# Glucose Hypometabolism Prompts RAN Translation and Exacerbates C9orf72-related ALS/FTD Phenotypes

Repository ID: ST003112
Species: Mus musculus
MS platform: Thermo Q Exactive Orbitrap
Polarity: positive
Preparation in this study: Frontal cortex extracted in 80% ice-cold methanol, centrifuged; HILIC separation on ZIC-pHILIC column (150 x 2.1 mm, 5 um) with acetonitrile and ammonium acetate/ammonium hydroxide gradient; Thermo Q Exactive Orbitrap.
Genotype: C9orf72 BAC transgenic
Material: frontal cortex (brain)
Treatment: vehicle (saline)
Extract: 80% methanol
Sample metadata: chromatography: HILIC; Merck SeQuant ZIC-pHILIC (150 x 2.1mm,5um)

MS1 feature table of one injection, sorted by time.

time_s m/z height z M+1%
629 247.128 7.2e4 - -
629 329.192 7.1e4 - -
629 167.045 6.4e4 - -
629 255.163 5.6e4 - -
629 225.053 4.8e4 - -
629 182.031 4.5e4 - -
629 144.101 4.2e4 - -
629 97.039 4.2e4 - -
630 132.081 2.0e5 - -
630 389.238 8.9e4 - -
630 258.074 8.0e4 - -
630 120.101 7.7e4 - -
630 102.066 5.8e4 - -
630 198.167 5.4e4 - -
630 304.149 4.1e4 - -
630 182.047 4.0e4 - -
630 417.207 3.7e4 - -
630 186.033 3.2e4 - -
631 132.071 2.1e5 - -
631 181.162 1.3e5 - -
631 116.034 1.0e5 - -
631 152.081 5.5e4 - -
631 157.060 4.7e4 - -
631 252.143 4.5e4 - -
631 134.071 4.5e4 - -
631 128.045 4.0e4 - -
631 100.050 3.7e4 - -
632 170.092 3.6e5 - -
632 117.065 3.3e5 - -
632 332.560 1.2e5 - -
632 161.128 1.2e5 - -
632 87.055 1.1e5 - -
632 272.170 1.0e5 - -
632 789.128 7.9e4 - -
632 126.102 7.4e4 - -
632 72.081 6.7e4 - -
632 144.065 6.5e4 - -
632 228.097 5.9e4 - -
632 156.138 5.8e4 - -
632 288.118 5.8e4 - -
632 153.065 5.8e4 - -
632 119.058 5.6e4 - -
632 73.789 5.4e4 - -
632 113.107 5.3e4 - -
632 140.001 5.1e4 - -
632 134.057 4.9e4 - -
632 119.060 4.6e4 - -
632 185.091 4.3e4 - -
632 161.117 3.8e4 - -
632 136.086 3.5e4 - -
632 150.057 3.2e4 - -
633 246.155 3.6e5 1 13
633 228.110 3.4e5 - -
633 291.154 1.7e5 - -
633 204.133 9.6e4 - -
633 235.912 8.4e4 - -
633 164.081 7.6e4 - -
633 169.985 7.6e4 - -
633 316.160 6.8e4 - -
633 329.148 6.8e4 - -
633 236.123 6.8e4 - -
633 486.279 3.1e4 - -
635 266.122 3.6e5 1 12
635 249.095 2.4e5 - -
635 181.108 2.1e5 - -
635 438.200 1.6e5 - -
635 175.107 1.2e5 - -
635 209.103 1.0e5 - -
635 141.065 7.5e4 - -
635 186.123 7.3e4 - -
635 167.081 7.2e4 - -
635 343.163 5.2e4 - -
635 255.144 4.5e4 - -
635 488.072 4.3e4 - -
635 180.076 3.9e4 - -
635 204.995 3.2e4 - -
635 244.165 3.2e4 - -
635 217.106 3.0e4 - -
635 132.087 2.6e4 - -
636 222.054 3.2e5 - -
636 527.156 2.6e5 1 20
636 233.914 1.0e5 - -
636 96.044 9.9e4 - -
636 146.081 8.6e4 - -
636 216.054 8.0e4 - -
636 155.042 7.1e4 - -
636 99.055 7.0e4 - -
636 84.080 6.7e4 - -
636 162.075 6.2e4 - -
636 301.186 6.2e4 - -
636 185.032 6.1e4 - -
636 362.131 5.2e4 - -
636 442.168 5.0e4 - -
636 248.112 4.8e4 - -
636 686.095 4.5e4 - -
636 142.086 4.3e4 - -
636 122.071 3.9e4 - -
636 288.064 3.8e4 - -
636 333.062 2.9e4 - -
637 174.127 9.5e4 - -
637 156.069 7.7e4 - -
637 206.113 5.8e4 - -
637 199.038 4.7e4 - -
637 341.077 4.6e4 - -
637 170.080 4.0e4 - -
637 290.267 4.0e4 - -
637 265.069 3.7e4 - -
637 879.166 3.3e4 - -
637 140.070 3.1e4 - -
638 431.117 2.7e5 1 15
638 103.086 1.4e5 - -
638 218.149 1.3e5 - -
638 427.149 9.3e4 - -
638 195.002 7.7e4 - -
638 294.039 7.5e4 - -
638 254.018 6.9e4 - -
638 173.020 6.1e4 - -
638 139.086 5.3e4 - -
638 220.081 5.1e4 - -
638 204.122 4.5e4 - -
638 289.034 4.2e4 - -
638 158.164 3.9e4 - -
638 122.081 3.7e4 - -
638 153.076 3.1e4 - -
638 89.071 3.0e4 - -
638 96.063 3.0e4 - -
638 150.091 2.8e4 - -
638 611.182 2.8e4 - -
638 188.139 2.4e4 - -
640 150.076 8.0e4 - -
640 248.169 6.8e4 - -
640 323.144 5.8e4 - -
640 129.102 5.1e4 - -
640 217.060 4.6e4 - -
640 304.174 4.3e4 - -
640 230.139 3.9e4 - -
640 162.054 3.0e4 - -
640 360.138 2.4e4 - -
641 453.099 9.2e4 - -
641 213.123 5.9e4 - -
641 151.086 5.7e4 - -
641 165.113 5.4e4 - -
641 123.091 4.9e4 - -
641 342.017 4.3e4 - -
641 385.040 3.1e4 - -
641 227.060 3.1e4 - -
641 225.071 3.1e4 - -
641 224.185 2.8e4 - -
642 132.080 1.5e5 - -
642 434.223 1.3e5 1 26
642 246.144 1.3e5 - -
642 206.077 1.2e5 - -
642 473.118 9.5e4 - -
642 342.128 7.5e4 - -
642 150.054 6.0e4 - -
642 161.070 4.7e4 - -
642 276.165 4.5e4 - -
642 126.091 4.3e4 - -
642 156.101 3.2e4 - -
642 388.124 3.1e4 - -
643 88.075 1.6e5 - -
643 231.064 1.5e5 - -
643 303.050 1.4e5 - -
643 260.026 1.2e5 - -
643 320.035 1.2e5 - -
643 205.060 1.1e5 - -
643 270.107 1.1e5 - -
643 184.027 8.7e4 - -
643 298.095 7.9e4 - -
643 318.176 7.9e4 - -
643 132.065 6.5e4 - -
643 210.112 6.4e4 - -
643 250.050 5.2e4 - -
643 207.076 5.1e4 - -
643 109.076 5.0e4 - -
643 456.183 4.7e4 - -
643 138.066 4.7e4 - -
643 157.096 4.6e4 - -
643 84.057 4.3e4 - -
643 178.097 4.1e4 - -
643 145.133 4.1e4 - -
643 122.060 4.0e4 - -
643 214.144 3.8e4 - -
643 192.065 3.7e4 - -
643 610.180 3.7e4 - -
643 154.086 3.7e4 - -
643 187.107 3.6e4 - -
643 234.096 3.3e4 - -
643 420.161 3.2e4 - -
644 157.073 3.1e5 - -
644 198.084 3.1e5 - -
644 252.107 1.9e5 - -
644 234.076 1.7e5 - -
644 150.013 1.2e5 - -
644 250.092 1.1e5 - -
644 239.138 9.9e4 - -
644 241.153 7.2e4 - -
644 133.105 6.4e4 - -
644 233.148 5.9e4 - -
644 329.004 5.9e4 - -
